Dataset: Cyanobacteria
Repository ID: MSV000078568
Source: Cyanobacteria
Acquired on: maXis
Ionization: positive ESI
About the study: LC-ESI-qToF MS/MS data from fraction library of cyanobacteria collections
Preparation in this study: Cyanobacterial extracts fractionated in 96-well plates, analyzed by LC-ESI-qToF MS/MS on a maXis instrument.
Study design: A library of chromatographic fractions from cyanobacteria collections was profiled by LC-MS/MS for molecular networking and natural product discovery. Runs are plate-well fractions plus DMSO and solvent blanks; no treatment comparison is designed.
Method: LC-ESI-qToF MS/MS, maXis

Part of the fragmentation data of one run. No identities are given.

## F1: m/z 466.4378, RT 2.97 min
         #    Ion m/z     I(rel)
================================
         1   209.1249        106
         2   319.2422         96
         3   337.2501        139
         4   412.2837        999
         5   413.2890        412
         6   414.2862        193
         7   430.2949        571
         8   431.2946        214
         9   432.3024        111
        10   448.3069        179

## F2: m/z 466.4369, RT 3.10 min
         #    Ion m/z     I(rel)
================================
         1   213.1615         46
         2   337.2520        207
         3   338.2542         65
         4   412.2847        999
         5   413.2873        393
         6   414.2883         60
         7   430.2946        802
         8   431.2981        209
         9   448.3044        210
        10   449.3080         78

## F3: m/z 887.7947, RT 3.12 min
         #    Ion m/z     I(rel)
================================
         1   532.2396        282
         2   549.2354        277
         3   591.2560        994
         4   592.2598        431
         5   608.2615        475
         6   609.2665        999
         7   610.2740        286
         8   611.2811        299
         9   833.3019        255
        10   869.5709        260

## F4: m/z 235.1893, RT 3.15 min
         #    Ion m/z     I(rel)
================================
         1   153.9617        749
         2   159.1237        808
         3   170.0077        705
         4   173.0669        705
         5   180.9781        676
         6   184.0712        808
         7   185.9201        793
         8   212.9350        749
         9   216.9769        999
        10   218.9684        691

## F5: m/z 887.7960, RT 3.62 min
         #    Ion m/z     I(rel)
================================
         1   513.2255        166
         2   531.2432        207
         3   549.2428        271
         4   591.2574        999
         5   592.2609        481
         6   608.2587        202
         7   609.2706        462
         8   813.7135        166
         9   869.5596        163
        10   870.5540        163

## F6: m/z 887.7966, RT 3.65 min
         #    Ion m/z     I(rel)
================================
         1   531.2455        215
         2   549.2496        299
         3   550.2460        247
         4   559.2257        424
         5   591.2605        999
         6   592.2617        376
         7   609.2726        706
         8   656.2004        196
         9   869.5427        222
        10   870.5618        212

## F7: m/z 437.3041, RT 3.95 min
         #    Ion m/z     I(rel)
================================
         1   277.2384        745
         2   293.3293        809
         3   300.0312        793
         4   328.1982        793
         5   336.4012        999
         6   349.9244        888
         7   357.1845        777
         8   360.3928        872
         9   366.8637        809
        10   425.6748        761

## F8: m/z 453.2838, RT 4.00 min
         #    Ion m/z     I(rel)
================================
         1   114.8407        844
         2   281.9242        861
         3   331.3608        982
         4   351.8931        947
         5   357.8997        896
         6   372.8695        999
         7   383.8759        861
         8   395.1255        809
         9   410.8527        723
        10   449.3482        758

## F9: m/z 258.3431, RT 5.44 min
         #    Ion m/z     I(rel)
================================
         1   171.9434        428
         2   172.0765        428
         3   179.9612        959
         4   189.1642        999
         5   198.9339        674
         6   212.9259        404
         7   226.1308        404
         8   234.9369        467
         9   239.9415        404
        10   256.2609        467

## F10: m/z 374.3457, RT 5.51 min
         #    Ion m/z     I(rel)
================================
         1   135.0515        768
         2   159.1238        953
         3   256.9129        799
         4   307.0110        999
         5   309.8914        938
         6   316.1487        938
         7   334.9060        799
         8   335.0226        784
         9   344.2510        799
        10   349.3958        891

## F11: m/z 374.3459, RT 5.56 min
         #    Ion m/z     I(rel)
================================
         1   107.1442        864
         2   216.8682        770
         3   263.1198        958
         4   275.1710        662
         5   289.9199        729
         6   303.9568        675
         7   330.9332        756
         8   341.1414        675
         9   348.3029        783
        10   372.1611        999

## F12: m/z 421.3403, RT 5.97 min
         #    Ion m/z     I(rel)
================================
         1   141.1089        782
         2   145.9434        825
         3   149.0213        825
         4   158.9536        753
         5   177.0809        709
         6   276.7157        854
         7   288.9211        999
         8   312.8740        854
         9   349.1809        738
        10   396.9998        825

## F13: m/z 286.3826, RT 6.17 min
         #    Ion m/z     I(rel)
================================
         1   163.1485        463
         2   179.1390        545
         3   192.1124        463
         4   218.9424        463
         5   220.9336        654
         6   230.0349        472
         7   235.1617        572
         8   265.9847        472
         9   284.2923        999
        10   284.3319        500

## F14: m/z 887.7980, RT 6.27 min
         #    Ion m/z     I(rel)
================================
         1   503.2435        241
         2   515.2515        254
         3   531.2352        362
         4   591.2623        999
         5   592.2575        481
         6   609.2678        816
         7   610.2842        247
         8   815.1568        251
         9   870.5599        244
        10   871.5723        197

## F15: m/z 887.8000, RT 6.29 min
         #    Ion m/z     I(rel)
================================
         1   515.2289        415
         2   531.2455        457
         3   532.2390        594
         4   549.2496        526
         5   559.2354        589
         6   591.2597        978
         7   592.2627        463
         8   608.2609        642
         9   609.2715        999
        10   610.2783        536

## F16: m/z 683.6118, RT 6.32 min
         #    Ion m/z     I(rel)
================================
         1   226.9557        643
         2   258.9106        597
         3   345.2340        999
         4   357.2043        597
         5   360.8727        609
         6   549.2381        632
         7   566.2958        758
         8   600.3010        689
         9   606.8141        701
        10   620.2825        597

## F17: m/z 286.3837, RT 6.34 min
         #    Ion m/z     I(rel)
================================
         1   127.0594        565
         2   129.9677        484
         3   185.9853        515
         4   211.0890        515
         5   213.9120        535
         6   220.9284        999
         7   245.1357        505
         8   251.9003        525
         9   284.2319        696
        10   284.2917        696

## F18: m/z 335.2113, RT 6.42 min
         #    Ion m/z     I(rel)
================================
         1   107.9619        999
         2   145.1136        908
         3   149.0941        787
         4   220.9305        954
         5   238.0829        878
         6   272.9706        878
         7   288.9524        999
         8   292.9154        848
         9   309.9061        848
        10   332.1827        908

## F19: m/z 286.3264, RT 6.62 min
         #    Ion m/z     I(rel)
================================
         1   115.9267        626
         2   117.0566        650
         3   118.0629        999
         4   119.0714        626
         5   132.0820        975
         6   148.1161        626
         7   160.1105        711
         8   216.9210        602
         9   224.2130        711
        10   284.2682        650

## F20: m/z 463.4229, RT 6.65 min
         #    Ion m/z     I(rel)
================================
         1   125.0595        685
         2   216.0834        483
         3   241.0181        483
         4   262.9358        550
         5   302.8682        550
         6   337.1568        460
         7   373.2037        505
         8   377.1978        999
         9   397.8161        516
        10   437.1836        572

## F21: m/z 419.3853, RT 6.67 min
         #    Ion m/z     I(rel)
================================
         1   140.0666        719
         2   236.1270        692
         3   304.8734        932
         4   320.1779        653
         5   350.8925        999
         6   351.8889        679
         7   352.8566        733
         8   373.9152        653
         9   385.2415        692
        10   417.2616        892

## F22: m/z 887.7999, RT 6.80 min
         #    Ion m/z     I(rel)
================================
         1   531.2344        286
         2   536.2536        127
         3   541.2227        101
         4   549.2447        148
         5   559.2330        173
         6   560.2322        145
         7   591.2585        999
         8   592.2596        344
         9   608.2605        171
        10   609.2718        377

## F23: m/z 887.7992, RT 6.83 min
         #    Ion m/z     I(rel)
================================
         1   515.2483        209
         2   531.2383        240
         3   549.2501        339
         4   559.2256        437
         5   560.2330        201
         6   591.2606        999
         7   593.2764        191
         8   609.2670        445
         9   610.2760        400
        10   869.5527        197

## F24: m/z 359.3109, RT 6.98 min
         #    Ion m/z     I(rel)
================================
         1   123.0393         61
         2   192.1066         61
         3   195.0944         47
         4   205.1211         54
         5   220.9339         54
         6   231.1338        429
         7   232.1394        138
         8   272.1731        999
         9   273.1740        176
        10   357.1940         59

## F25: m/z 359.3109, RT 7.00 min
         #    Ion m/z     I(rel)
================================
         1   195.0970         66
         2   218.1263         73
         3   231.1342        630
         4   232.1368        134
         5   272.1740        999
         6   273.1761        190
         7   304.1616         82
         8   313.1734        210
         9   314.1823         85
        10   357.2056        104

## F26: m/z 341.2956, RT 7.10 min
         #    Ion m/z     I(rel)
================================
         1   127.9290        784
         2   134.0401        768
         3   225.9265        830
         4   231.0983        738
         5   261.1475        938
         6   316.1447        753
         7   322.0536        784
         8   325.1901        768
         9   330.7191        999
        10   339.1823        830

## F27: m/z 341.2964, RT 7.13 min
         #    Ion m/z     I(rel)
================================
         1   101.0607        874
         2   162.0898        803
         3   163.0796        856
         4   215.9105        999
         5   224.9045        821
         6   233.0084        928
         7   252.8138        874
         8   258.8719        856
         9   319.0959        874
        10   339.2255        963

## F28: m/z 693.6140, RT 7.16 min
         #    Ion m/z     I(rel)
================================
         1   123.0356        117
         2   161.0932        123
         3   192.1093        182
         4   233.1163        327
         5   273.1461        180
         6   288.9270        175
         7   359.2155        999
         8   360.2241        344
         9   424.9034        119
        10   582.7781        123

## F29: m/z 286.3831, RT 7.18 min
         #    Ion m/z     I(rel)
================================
         1   111.1175        311
         2   136.9922        366
         3   152.0809        277
         4   155.0554        288
         5   155.1794        427
         6   216.9856        277
         7   220.9345        999
         8   268.3001        610
         9   284.2919        288
        10   284.3297        749

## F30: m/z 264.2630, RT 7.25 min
         #    Ion m/z     I(rel)
================================
         1   112.8507        155
         2   137.0429        999
         3   138.0528        274
         4   152.0686        676
         5   153.0813        143
         6   180.9465        198
         7   181.1075        158
         8   186.2378        146
         9   202.9224        143
        10   220.9196        152
